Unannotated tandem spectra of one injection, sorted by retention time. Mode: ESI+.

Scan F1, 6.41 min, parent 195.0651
strong (>30%): 138.0368
medium (5-30%): 83.0223 98.0256 110.0380 123.0124 139.0391 195.0639
weak (<5%): 109.0066 141.1098 154.0469

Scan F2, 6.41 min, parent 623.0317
strong (>30%): 477.9852 540.0030 623.0322
medium (5-30%): 289.9280 331.9425 351.9480 393.9615 413.9701 415.9660 455.9829 457.9765 475.9894 541.0048 558.0139

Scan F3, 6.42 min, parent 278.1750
strong (>30%): 91.0182 105.0359 117.0376 179.0605 191.0624 204.0726 205.0786 218.0884 233.1124
medium (5-30%): 155.0586 178.0517 192.0659 203.0632 278.1772

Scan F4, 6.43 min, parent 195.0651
strong (>30%): 138.0370
medium (5-30%): 109.0072 110.0381 123.0119 139.0393 154.0461 195.0647
weak (<5%): 70.0267 98.0252 109.0267 124.0785

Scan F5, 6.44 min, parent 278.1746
strong (>30%): 91.0184 105.0361 117.0375 155.0580 178.0531 191.0629 192.0674 203.0644 204.0714 205.0781 218.0875 233.1118
medium (5-30%): 129.0390 179.0611

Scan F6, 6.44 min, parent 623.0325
strong (>30%): 477.9843 540.0038 558.0147 623.0303
medium (5-30%): 125.9619 289.9294 331.9433 351.9493 393.9615 413.9675 415.9653 455.9804 475.9879 541.0070

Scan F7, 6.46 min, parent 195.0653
strong (>30%): 138.0373
medium (5-30%): 83.0230 98.0257 110.0380 123.0117 195.0664
weak (<5%): 69.0048 109.0109 139.0428 153.0410 154.0474

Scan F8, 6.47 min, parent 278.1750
strong (>30%): 91.0180 105.0363 117.0380 179.0603 191.0632 205.0797 218.0886 233.1135
medium (5-30%): 129.0409 178.0530 192.0679 193.0775 204.0693 278.1736

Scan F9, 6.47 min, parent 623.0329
strong (>30%): 477.9839 540.0031 558.0148 623.0310
medium (5-30%): 289.9272 331.9403 351.9492 393.9612 413.9675 415.9642 455.9819 457.9748 475.9902 541.0048

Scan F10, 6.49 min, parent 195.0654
strong (>30%): 110.0389 138.0374
medium (5-30%): 98.0264 123.0116 139.0404 195.0641
weak (<5%): 83.0244 154.0467 169.1097

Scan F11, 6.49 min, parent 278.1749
strong (>30%): 91.0181 105.0369 117.0373 155.0585 191.0618 204.0699 205.0792 218.0879 233.1140 278.1761
medium (5-30%): 178.0543 179.0625 192.0686 193.0786

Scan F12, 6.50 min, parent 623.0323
strong (>30%): 477.9839 540.0023 558.0145 623.0321
medium (5-30%): 289.9298 331.9423 351.9493 393.9612 413.9684 415.9666 455.9805 457.9787 475.9890 541.0068

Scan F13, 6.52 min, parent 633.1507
strong (>30%): 633.1497
weak (<5%): 214.9461 223.0450 225.0238 286.9915 299.0512 301.0446 355.0589 356.0535 357.0592 358.0564 359.0129 360.0191 374.0865

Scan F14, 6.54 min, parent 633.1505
strong (>30%): 633.1497
medium (5-30%): 357.0565
weak (<5%): 223.0469 224.0452 225.0278 226.0227 284.9956 285.9956 286.9922 299.0498 300.0497 301.0471 355.0590 356.0573

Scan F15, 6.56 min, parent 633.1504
strong (>30%): 633.1494
medium (5-30%): 329.2301 357.0571
weak (<5%): 223.0443 224.0439 225.0216 284.9942 286.9918 299.0473 300.0493 301.0439 355.0598 356.0583 361.0123

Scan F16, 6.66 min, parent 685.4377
strong (>30%): 685.4376
weak (<5%): 176.0399 184.8635 186.9730 200.9293 214.9457 228.9649 519.2503

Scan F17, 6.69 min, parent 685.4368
strong (>30%): 685.4357
medium (5-30%): 519.2555
weak (<5%): 104.9592 123.0093 186.9728 214.9468 228.9648 254.9688 268.9050 520.2523

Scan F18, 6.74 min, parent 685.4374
strong (>30%): 685.4388
weak (<5%): 104.9578 128.9247 158.9360 172.9569 174.9286 176.0396 228.9611 237.0943 254.9638 519.2576 520.2611 683.3197 683.4153

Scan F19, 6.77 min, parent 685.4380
strong (>30%): 685.4374
weak (<5%): 186.9737 228.9655 240.9535 254.9643 519.2613 520.2667 682.5691

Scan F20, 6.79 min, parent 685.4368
strong (>30%): 685.4366
weak (<5%): 104.9568 172.9518 186.9742 188.9458 214.9478 240.9515 421.1318 519.2620 520.2590 682.4512

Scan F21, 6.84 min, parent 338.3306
strong (>30%): 336.1089
medium (5-30%): 81.0319 83.0481 93.0352 95.0503 97.0663 104.9588 107.0521 121.0707 125.0642 135.0882 139.0829 149.1062 186.9732

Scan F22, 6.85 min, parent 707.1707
strong (>30%): 707.1705
weak (<5%): 186.9733 200.9302 214.9469 223.0430 225.0275 237.0923 286.9924 342.0085 355.0593 357.0570 373.0808 495.2548 551.3311

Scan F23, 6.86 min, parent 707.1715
strong (>30%): 707.1702
weak (<5%): 186.9735 200.9288 214.9479 223.0437 284.9962 299.0461 301.0455 355.0597 357.0565 359.0199 360.0157 361.0154 495.2621

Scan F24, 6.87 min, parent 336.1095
strong (>30%): 104.9586 336.1084
medium (5-30%): 90.9398 184.8627 186.9682 308.0773
weak (<5%): 105.9624 176.0420 277.1256

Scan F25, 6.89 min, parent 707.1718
strong (>30%): 707.1711
weak (<5%): 167.0329 214.9473 223.0424 299.0491 301.0472 355.0595 356.0560 357.0566 360.0151 361.0172 373.0864 431.0808 495.2622

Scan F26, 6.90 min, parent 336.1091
strong (>30%): 104.9583 336.1082
medium (5-30%): 90.9402 172.9555 186.9732 308.0789
weak (<5%): 184.8668

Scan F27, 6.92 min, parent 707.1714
strong (>30%): 707.1723
weak (<5%): 172.9537 214.9459 223.0455 228.9655 254.9623 284.9935 286.9943 299.0456 355.0582 356.0629 357.0556 361.0217 431.0811

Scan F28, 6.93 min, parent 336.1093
strong (>30%): 104.9588 336.1099
medium (5-30%): 186.9712 308.0791
weak (<5%): 80.9086 90.9400 172.9563 184.8657

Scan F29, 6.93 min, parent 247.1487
strong (>30%): 124.0565
medium (5-30%): 107.0272 148.0580
weak (<5%): 83.0229 120.0501 125.0585 165.0876 189.0879

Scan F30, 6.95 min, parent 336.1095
strong (>30%): 104.9584 336.1089
medium (5-30%): 90.9419 186.9732 308.0764
weak (<5%): 172.9520 184.8644 278.1748

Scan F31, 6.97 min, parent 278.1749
strong (>30%): 91.0189 105.0354 117.0374 155.0587 178.0532 179.0609 191.0632 192.0692 205.0803 218.0887 233.1128
medium (5-30%): 129.0396 203.0629 204.0706

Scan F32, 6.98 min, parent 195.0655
strong (>30%): 138.0374
medium (5-30%): 83.0232 98.0259 110.0380 123.0134 139.0384 195.0646
weak (<5%): 81.0108 109.0081 111.0240

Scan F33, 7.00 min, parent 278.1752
strong (>30%): 91.0182 105.0358 117.0377 129.0398 155.0590 179.0601 191.0625 192.0681 203.0629 204.0720 205.0787 218.0878 233.1124 278.1737

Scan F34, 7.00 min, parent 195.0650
strong (>30%): 138.0374 195.0654
medium (5-30%): 109.0068 110.0386 123.0134
weak (<5%): 83.0231 139.0374 154.0472

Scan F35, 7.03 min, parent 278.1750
strong (>30%): 91.0182 105.0362 117.0378 155.0588 178.0527 179.0610 191.0630 203.0627 204.0721 205.0782 218.0879 233.1126
medium (5-30%): 129.0396 278.1740

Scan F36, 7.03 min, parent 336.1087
strong (>30%): 104.9582 336.1096
medium (5-30%): 186.9708 308.0728
weak (<5%): 176.0437 184.8660

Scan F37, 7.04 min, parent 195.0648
strong (>30%): 110.0382 138.0374
medium (5-30%): 83.0222 98.0249 123.0123 139.0397 195.0646
weak (<5%): 81.0046 179.1071

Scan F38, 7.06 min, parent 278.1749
strong (>30%): 91.0184 105.0360 117.0378 155.0580 178.0516 179.0608 191.0622 192.0682 204.0696 205.0790 218.0883 233.1142 278.1729
medium (5-30%): 203.0636

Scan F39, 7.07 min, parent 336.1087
strong (>30%): 104.9588 336.1082
medium (5-30%): 172.9540 184.8665 186.9698
weak (<5%): 90.9441 308.0693

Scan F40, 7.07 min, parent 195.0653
strong (>30%): 110.0376 138.0372
medium (5-30%): 69.0050 83.0223 111.0231 123.0109 139.0410 195.0658

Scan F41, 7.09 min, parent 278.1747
strong (>30%): 91.0178 105.0357 117.0384 191.0614 203.0652 204.0712 205.0791 218.0883 233.1119
medium (5-30%): 129.0397 155.0589 178.0532 179.0606 278.1737

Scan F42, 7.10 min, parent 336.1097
strong (>30%): 104.9579 336.1089
medium (5-30%): 186.9689 308.0759
weak (<5%): 90.9432 147.0647 172.9523 254.9651

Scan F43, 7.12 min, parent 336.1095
strong (>30%): 104.9587 336.1084
medium (5-30%): 186.9704 308.0752
weak (<5%): 172.9531

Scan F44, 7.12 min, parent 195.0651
strong (>30%): 110.0378 138.0371
medium (5-30%): 83.0242 109.0062 123.0115 195.0648
weak (<5%): 69.0035

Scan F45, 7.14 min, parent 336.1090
strong (>30%): 104.9588 336.1089
medium (5-30%): 90.9403 184.8633 186.9729
weak (<5%): 172.9542 308.0799

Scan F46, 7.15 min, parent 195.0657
strong (>30%): 138.0370
medium (5-30%): 110.0378 123.0131 195.0655
weak (<5%): 109.0066 139.0397 154.0468

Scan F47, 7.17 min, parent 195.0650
strong (>30%): 138.0377 195.0651
medium (5-30%): 83.0240 110.0382 123.0124
weak (<5%): 151.0739

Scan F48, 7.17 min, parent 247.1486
strong (>30%): 124.0560
medium (5-30%): 107.0259 148.0580 165.0885
weak (<5%): 83.0225 125.0579

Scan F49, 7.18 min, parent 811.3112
strong (>30%): 811.3105
medium (5-30%): 214.9476 467.3011 493.9899 496.3137 532.3422 641.4326 797.3027 808.5433 808.5891 808.8032 809.3093 809.4451 809.5555

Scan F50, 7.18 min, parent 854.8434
strong (>30%): 854.8431
medium (5-30%): 415.9344 494.0015 512.6667 532.3552 811.0599 811.3010 811.5624 811.8124 840.3342 840.5963 840.8277 851.3424 851.5842

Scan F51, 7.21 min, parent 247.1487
strong (>30%): 124.0561 148.0594
medium (5-30%): 83.0241 107.0269 125.0599 165.0881
weak (<5%): 166.9845 189.0879

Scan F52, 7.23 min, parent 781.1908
strong (>30%): 781.1903
medium (5-30%): 355.0592
weak (<5%): 116.1107 172.9555 214.9458 223.0450 254.9643 284.9963 299.0483 356.0603 357.0595 358.0634 361.0199 778.5541

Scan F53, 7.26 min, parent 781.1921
strong (>30%): 781.1911
weak (<5%): 184.8656 186.9736 214.9482 240.9488 254.9668 284.9944 300.0403 355.0563 356.0583 357.0532 587.5442 777.5696 779.5309

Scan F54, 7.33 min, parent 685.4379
strong (>30%): 685.4374
weak (<5%): 90.9414 104.9593 158.9374 214.9467 228.9668 519.2645 520.2568

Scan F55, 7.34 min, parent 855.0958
strong (>30%): 855.0927
medium (5-30%): 493.3264 811.0567 811.3076 811.5637 811.8181 836.8291 840.3412 840.5814 840.8260 841.0822 841.5869 851.5836 853.5781

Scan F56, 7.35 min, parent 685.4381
strong (>30%): 685.4370
weak (<5%): 104.9577 176.0392 214.9477 228.9616 519.2533

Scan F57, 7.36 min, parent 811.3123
strong (>30%): 811.3125
medium (5-30%): 438.2850 685.4475 699.4712 797.0554 808.5541 809.4457
weak (<5%): 117.0594 409.2568 447.2876 641.9340 728.5000 728.9948 787.5515

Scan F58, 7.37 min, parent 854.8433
strong (>30%): 854.8444
medium (5-30%): 493.3298 699.4827 811.0626 811.3107 811.5649 811.8068 812.3049 836.5778 836.8312 840.3462 840.5826 840.8325 851.5892

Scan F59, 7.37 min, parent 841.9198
strong (>30%): 841.9171
medium (5-30%): 811.0662 811.3192 811.5667 811.8116 822.5682 825.5895 825.8174 826.0748 826.3267 826.5747 840.0865 840.3329
weak (<5%): 822.2355

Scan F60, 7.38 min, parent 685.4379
strong (>30%): 685.4376
weak (<5%): 176.0413 186.9752 214.9455 228.9632 519.2589 683.4310

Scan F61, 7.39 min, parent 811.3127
strong (>30%): 811.3110
medium (5-30%): 228.9630 240.9499 254.9671 435.2800 532.0214 551.3712 809.0344
weak (<5%): 172.9525 357.8873 513.3423 570.7083 758.0085 809.3558

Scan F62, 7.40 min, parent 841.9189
strong (>30%): 840.3349 841.9183
medium (5-30%): 811.3082 811.5602 822.5777 825.5746 825.8206 826.0688 826.3157 826.5803 840.0814
weak (<5%): 438.2798 583.3946 811.8214

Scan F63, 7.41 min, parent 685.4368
strong (>30%): 685.4368
weak (<5%): 104.9577 158.9371 172.9539 186.9718 214.9465 240.9484 254.9661 519.2574

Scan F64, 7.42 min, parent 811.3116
strong (>30%): 811.3126
medium (5-30%): 214.9492 493.3206 513.0030 809.4406
weak (<5%): 172.9552 240.9464 389.2416 409.2596 532.3458 729.0017 785.1328 798.0397 808.5511

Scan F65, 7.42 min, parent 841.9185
strong (>30%): 840.3320 841.9199
medium (5-30%): 496.3240 811.5672 822.5609 825.8232 826.0721 826.5785 840.0841
weak (<5%): 240.9495 811.3231 823.5583 825.5689 826.3227

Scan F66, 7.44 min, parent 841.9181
strong (>30%): 840.3311 841.9157
medium (5-30%): 811.3155 811.5551 825.5676 825.8220 826.0712 826.3237 826.5652 840.0801
weak (<5%): 525.3418 811.0526 822.5797 822.8181

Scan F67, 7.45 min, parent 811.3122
strong (>30%): 811.3112
medium (5-30%): 186.0993 228.9638 240.9465 254.9662 380.2388 454.9626 467.3026 473.9703 474.3073 496.3267 532.0178 583.3866 728.9998

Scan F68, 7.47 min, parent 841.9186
strong (>30%): 840.3326 841.9174
medium (5-30%): 811.3135 811.5547 822.3132 822.5693 825.5745 825.8179 826.0735 826.3264 827.0787 840.0794
weak (<5%): 228.9653 493.3227

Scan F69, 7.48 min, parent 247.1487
strong (>30%): 124.0558
medium (5-30%): 83.0223 107.0262 125.0560 148.0588 165.0864

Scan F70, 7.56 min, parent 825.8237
strong (>30%): 686.4455 811.0591 811.3146 811.5630 811.8120 822.5717 825.8243
medium (5-30%): 254.9692 812.0628 822.2393 822.3230 822.8212 823.5582 823.8069

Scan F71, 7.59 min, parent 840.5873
strong (>30%): 825.8221 826.0714 826.3254 837.0801 840.5856
medium (5-30%): 811.3213 811.5673 811.8250 812.0645 825.5710 826.8335 836.8278 837.3384 837.5912

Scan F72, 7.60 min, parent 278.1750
strong (>30%): 91.0183 105.0361 117.0379 155.0594 178.0530 179.0606 191.0633 193.0772 203.0638 204.0712 205.0784 218.0887 233.1147 278.1738

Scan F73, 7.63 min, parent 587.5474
strong (>30%): 587.5477
medium (5-30%): 519.2579 520.2592
weak (<5%): 104.9588 172.9540 176.0394 186.9695 214.9469 221.9585 371.1474 521.2635 585.3859 585.4436 585.5281

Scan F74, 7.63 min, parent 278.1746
strong (>30%): 91.0187 105.0363 117.0381 155.0589 191.0625 203.0626 204.0704 205.0785 218.0887 233.1132
medium (5-30%): 129.0402 178.0528 179.0597 278.1742

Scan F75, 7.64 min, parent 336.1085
strong (>30%): 104.9584 336.1077
medium (5-30%): 90.9397 186.9704 308.0769
weak (<5%): 172.9541 176.0413 184.8656 187.9720 334.1640

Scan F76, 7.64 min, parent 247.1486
strong (>30%): 124.0564
medium (5-30%): 125.0582 148.0584 165.0874
weak (<5%): 104.9613 166.9789 189.0905

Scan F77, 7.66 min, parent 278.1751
strong (>30%): 91.0189 105.0363 117.0378 155.0587 179.0614 191.0620 205.0789 218.0904 233.1131
medium (5-30%): 178.0525 192.0679 203.0635 204.0711 278.1741

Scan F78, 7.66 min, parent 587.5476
strong (>30%): 587.5469
medium (5-30%): 519.2571 520.2609
weak (<5%): 90.9413 104.9576 158.9396 172.9553 172.9930 176.0401 186.9740 200.9284 217.0597 521.2735 585.5330

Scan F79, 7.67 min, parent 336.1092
strong (>30%): 104.9590 336.1081
medium (5-30%): 172.9556 186.9724 308.0770
weak (<5%): 90.9420 268.9785

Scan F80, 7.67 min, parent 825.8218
strong (>30%): 686.4418 811.3121 811.5609 811.8116 825.8235
medium (5-30%): 687.4464 811.0648 812.0623 822.0756 822.2308 822.3141 822.5746 822.8204 823.5507

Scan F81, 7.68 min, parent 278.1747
strong (>30%): 105.0361 117.0385 155.0577 178.0533 179.0609 191.0626 203.0644 204.0695 205.0789 218.0887 233.1138
medium (5-30%): 91.0188 129.0393 278.1726

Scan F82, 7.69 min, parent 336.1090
strong (>30%): 104.9585 336.1083
medium (5-30%): 186.9707 308.0749
weak (<5%): 90.9416 184.8633 254.9664 334.1392

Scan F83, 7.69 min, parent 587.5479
strong (>30%): 587.5463
medium (5-30%): 519.2570 520.2595
weak (<5%): 104.9589 132.9540 172.9565 176.0413 186.9710 200.9310 214.9468 303.1732 371.1556 521.2568 585.5428

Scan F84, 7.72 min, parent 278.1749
strong (>30%): 91.0178 105.0365 117.0376 155.0583 179.0604 191.0623 203.0632 204.0710 205.0788 218.0883 233.1133
medium (5-30%): 129.0399 192.0680 278.1739

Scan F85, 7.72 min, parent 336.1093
strong (>30%): 104.9586 336.1088
medium (5-30%): 186.9710 308.0780
weak (<5%): 90.9390 172.9494 184.8660 184.9529 254.9614

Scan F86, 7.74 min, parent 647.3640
strong (>30%): 647.3643
weak (<5%): 64.9357 104.9577 158.9411 172.9557 176.0417 186.9704 214.9455 228.9651 240.9465 254.9657 608.4149 609.4255 645.4910

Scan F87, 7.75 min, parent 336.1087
strong (>30%): 104.9587 336.1089
medium (5-30%): 90.9387 186.9714 308.0755
weak (<5%): 172.9555 184.8645 184.9574

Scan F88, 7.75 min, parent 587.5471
strong (>30%): 587.5461
medium (5-30%): 104.9579 519.2575 520.2604
weak (<5%): 90.9399 172.9570 176.0373 176.9900 184.8630 186.9737 214.9480 254.9597 521.2645 585.5192

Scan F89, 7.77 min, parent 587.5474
strong (>30%): 587.5471
medium (5-30%): 519.2587 520.2623
weak (<5%): 90.9411 104.9591 107.9340 134.9728 166.9825 172.9540 176.0396 186.9722 214.9478 521.2651 585.5264

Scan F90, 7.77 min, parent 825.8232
strong (>30%): 686.4395 811.0590 811.3107 811.5599 811.8127 825.8203
medium (5-30%): 172.9537 687.4363 812.0640 822.3262 822.5653 823.3132 823.5543 824.0550

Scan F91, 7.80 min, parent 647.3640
strong (>30%): 647.3636
medium (5-30%): 90.9393 104.9589 158.9385 172.9523 176.0389 186.9698 214.9456 608.4187 609.4262 645.4738
weak (<5%): 156.9605 176.9867 200.9365

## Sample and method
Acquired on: impact HD
Run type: pooled QC
Title: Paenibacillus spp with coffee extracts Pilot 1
